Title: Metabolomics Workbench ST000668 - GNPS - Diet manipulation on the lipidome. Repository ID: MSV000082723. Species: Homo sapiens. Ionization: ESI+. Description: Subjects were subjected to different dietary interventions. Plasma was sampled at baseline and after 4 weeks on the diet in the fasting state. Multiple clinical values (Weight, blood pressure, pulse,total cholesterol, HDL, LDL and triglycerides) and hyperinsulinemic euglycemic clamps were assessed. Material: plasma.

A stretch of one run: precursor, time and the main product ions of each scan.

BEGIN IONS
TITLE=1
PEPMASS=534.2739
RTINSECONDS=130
119.0853 9
133.0648 5
321.0284 5
327.2012 11
377.0908 16
397.2014 8
411.1780 5
433.1530 96
475.2701 5
482.4032 15
489.2142 5
508.3751 17
509.1832 11
526.4305 32
531.1660 7
531.2738 100
531.3846 26
534.2755 51
END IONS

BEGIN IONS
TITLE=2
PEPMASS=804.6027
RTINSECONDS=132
133.0847 5
177.1107 3
299.2565 2
433.1532 7
526.4360 3
531.2715 10
534.2803 8
548.3068 2
589.3231 93
589.4401 5
591.3553 10
604.3619 7
632.3922 43
632.4926 2
804.6004 100
END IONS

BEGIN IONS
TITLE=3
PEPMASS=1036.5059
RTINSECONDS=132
119.0850 4
397.2005 5
411.1789 3
531.2721 100
547.2686 3
548.2982 52
589.3248 17
591.3569 4
632.3920 9
804.5262 4
804.6001 42
1036.5060 32
END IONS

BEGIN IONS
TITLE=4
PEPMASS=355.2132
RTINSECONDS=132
313.2027 84
331.2149 100
END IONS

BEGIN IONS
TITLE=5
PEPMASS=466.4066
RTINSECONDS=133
133.0851 7
151.0965 5
177.1122 6
195.1225 100
313.2022 7
331.2146 9
355.2818 15
373.2608 4
377.3252 43
394.3511 21
431.3522 2
449.3611 2
END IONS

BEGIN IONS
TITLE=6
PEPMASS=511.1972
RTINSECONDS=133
104.1067 6
124.9990 3
184.0727 93
185.0755 7
327.2888 5
377.3251 3
455.1338 29
492.3436 24
493.3475 12
511.1967 100
END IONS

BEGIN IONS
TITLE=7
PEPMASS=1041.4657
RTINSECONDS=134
398.3404 4
399.3069 64
510.3530 16
511.3557 11
553.2537 100
887.5280 6
1041.4589 14
END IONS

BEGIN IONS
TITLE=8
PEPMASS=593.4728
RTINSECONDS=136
119.0853 6
133.0645 5
263.1267 15
307.1181 3
397.1988 11
411.1788 5
531.2724 100
548.2974 5
558.4510 3
569.2261 21
569.4062 2
576.3284 88
576.4647 2
593.4696 13
END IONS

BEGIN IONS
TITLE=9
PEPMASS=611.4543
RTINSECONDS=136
263.1261 8
280.2342 4
307.1158 3
313.2028 9
331.2165 7
397.2000 10
411.1773 5
531.2723 100
548.2988 7
551.4299 15
558.4585 7
569.2261 21
569.4231 11
575.4592 5
576.3297 92
576.4657 10
593.4689 24
594.4807 7
END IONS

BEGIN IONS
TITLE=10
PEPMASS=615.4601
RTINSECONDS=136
263.1264 4
313.2051 8
331.2140 6
337.2338 5
397.2024 6
411.1796 3
531.2709 49
548.2985 4
551.4331 8
558.4614 5
569.2269 12
576.3281 41
576.4666 7
593.4703 13
594.4778 6
611.4154 3
611.4990 4
615.4570 100
END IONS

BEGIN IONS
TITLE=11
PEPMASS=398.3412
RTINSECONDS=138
133.0872 6
151.0955 100
333.2974 16
350.3271 11
398.3394 28
END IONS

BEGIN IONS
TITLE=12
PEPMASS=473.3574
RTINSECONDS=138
59.0618 5
151.0957 100
313.2024 3
331.2134 5
333.2969 26
350.3257 15
353.1515 3
371.1585 2
398.3408 70
473.3533 25
END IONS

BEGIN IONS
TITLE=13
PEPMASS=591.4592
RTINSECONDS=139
59.0622 7
147.0198 5
165.0306 4
241.0622 3
321.0289 38
339.2500 7
377.0901 99
398.3402 6
433.1532 55
437.1456 6
473.3570 6
489.2155 100
493.2084 3
506.2407 19
506.3582 8
549.2733 4
574.4555 3
591.4572 72
END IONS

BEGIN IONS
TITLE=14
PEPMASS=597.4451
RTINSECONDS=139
279.2291 5
321.0285 9
339.2487 6
377.0901 28
391.3550 5
433.1507 16
489.2169 39
506.2384 8
559.4731 16
560.4778 9
561.4826 11
577.4788 25
579.4970 9
591.3396 30
591.4567 77
595.4340 43
595.4860 23
597.4458 100
END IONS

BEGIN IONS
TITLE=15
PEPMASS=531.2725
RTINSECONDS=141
119.0852 14
133.0634 2
184.0726 59
506.3561 7
524.3688 100
531.2702 9
END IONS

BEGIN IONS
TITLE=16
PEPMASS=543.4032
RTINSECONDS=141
184.0726 29
397.1972 3
506.3564 9
524.3663 100
531.2717 16
531.3902 2
543.4014 7
END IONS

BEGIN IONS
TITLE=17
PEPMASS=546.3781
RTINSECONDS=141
104.1060 2
146.9807 12
184.0721 15
341.3041 12
487.2758 42
506.3598 7
524.3679 100
531.1396 2
531.2692 18
531.3490 2
531.3816 3
543.3946 7
END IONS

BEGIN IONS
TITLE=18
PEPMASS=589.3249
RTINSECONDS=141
59.0627 8
133.0852 4
177.1118 4
371.2264 33
487.2780 7
524.3720 8
531.2745 2
546.3513 18
567.4483 4
584.4710 100
589.3250 24
END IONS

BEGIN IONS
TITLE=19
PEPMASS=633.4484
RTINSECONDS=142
327.2122 3
371.2256 25
487.2783 6
524.3683 8
531.2779 4
546.3499 21
567.4415 4
584.4702 100
589.3276 36
589.4262 57
633.4497 64
END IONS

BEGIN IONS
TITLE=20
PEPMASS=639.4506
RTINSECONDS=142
371.2244 19
487.2734 4
524.3622 7
531.2759 2
546.3474 12
567.4527 2
573.4167 3
584.4695 74
589.3271 31
589.4257 50
616.1703 6
633.1757 2
633.4496 100
633.5261 2
639.4512 24
END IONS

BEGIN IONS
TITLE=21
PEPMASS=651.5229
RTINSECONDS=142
59.0624 4
184.0713 9
371.2250 19
487.2821 6
524.3659 6
546.3493 17
567.4407 3
573.3935 2
584.4702 90
589.3264 32
589.4266 55
616.1758 5
621.4373 3
633.4507 100
633.5204 5
639.4547 47
639.5274 5
651.5278 12
END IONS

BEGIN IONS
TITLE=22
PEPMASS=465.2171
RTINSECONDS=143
59.0587 4
119.0812 12
131.0849 2
149.0234 100
167.0326 11
191.0681 4
209.0784 8
223.1463 13
235.1507 19
279.1505 3
300.2896 11
300.3091 8
331.0379 7
331.1415 16
391.2869 3
391.3251 4
465.2170 6
END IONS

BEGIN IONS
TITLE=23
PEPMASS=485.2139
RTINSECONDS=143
130.0769 6
145.1058 13
149.0226 100
167.0352 26
191.0702 13
209.0780 18
220.1244 17
222.1402 8
235.1485 22
237.1730 6
279.1670 13
282.2860 4
300.2917 24
331.1483 28
341.2598 15
391.2693 5
391.2930 13
391.3229 8
END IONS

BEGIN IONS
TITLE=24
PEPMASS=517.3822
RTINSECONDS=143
149.0232 45
149.0381 9
167.0345 17
191.0720 10
209.0803 17
220.1256 18
235.1484 31
237.1442 11
237.1508 8
300.2866 14
331.1430 25
383.2621 14
391.2860 15
429.1486 11
465.3334 9
485.2169 21
485.3580 9
517.3876 100
END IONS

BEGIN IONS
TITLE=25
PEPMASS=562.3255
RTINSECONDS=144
133.0856 4
177.1110 6
283.1739 2
327.2014 47
503.2491 6
517.3802 5
523.4201 8
540.4461 100
562.3252 44
END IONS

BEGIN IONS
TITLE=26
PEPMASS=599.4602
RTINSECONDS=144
327.1996 30
503.2501 15
517.3789 6
523.4183 9
538.7396 2
540.4451 90
562.3249 100
562.4210 3
599.4613 48
END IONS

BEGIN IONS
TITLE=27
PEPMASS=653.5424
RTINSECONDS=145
59.0621 40
277.2180 9
279.2313 32
327.2015 12
327.2252 19
328.2311 10
403.3579 10
503.2523 16
523.4271 8
539.4464 7
540.4452 81
557.4575 26
562.3249 72
575.4631 57
593.4760 41
599.4619 100
610.5039 19
653.5428 98
END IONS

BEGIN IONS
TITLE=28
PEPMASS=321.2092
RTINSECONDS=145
56.9679 26
56.9812 9
59.0624 4
71.9531 10
119.0133 8
128.9844 11
146.9971 8
155.0406 9
171.0335 9
179.0260 9
179.1384 6
189.0436 22
203.0655 13
217.0785 17
219.1305 10
238.1497 4
259.1255 7
321.2075 100
END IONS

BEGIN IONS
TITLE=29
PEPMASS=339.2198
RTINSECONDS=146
57.0723 1
59.0606 1
59.0651 4
71.0872 3
83.1003 1
114.9636 5
177.0074 7
195.0536 9
321.2124 6
339.2193 100
END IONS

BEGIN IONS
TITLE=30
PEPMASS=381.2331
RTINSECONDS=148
152.0640 7
321.2091 40
322.3759 10
327.0757 19
327.1012 11
327.2215 77
328.2683 16
329.7933 14
330.8091 7
338.1667 11
339.2206 100
340.0073 14
340.4116 14
353.2403 27
357.2294 15
358.2327 4
381.2377 11
END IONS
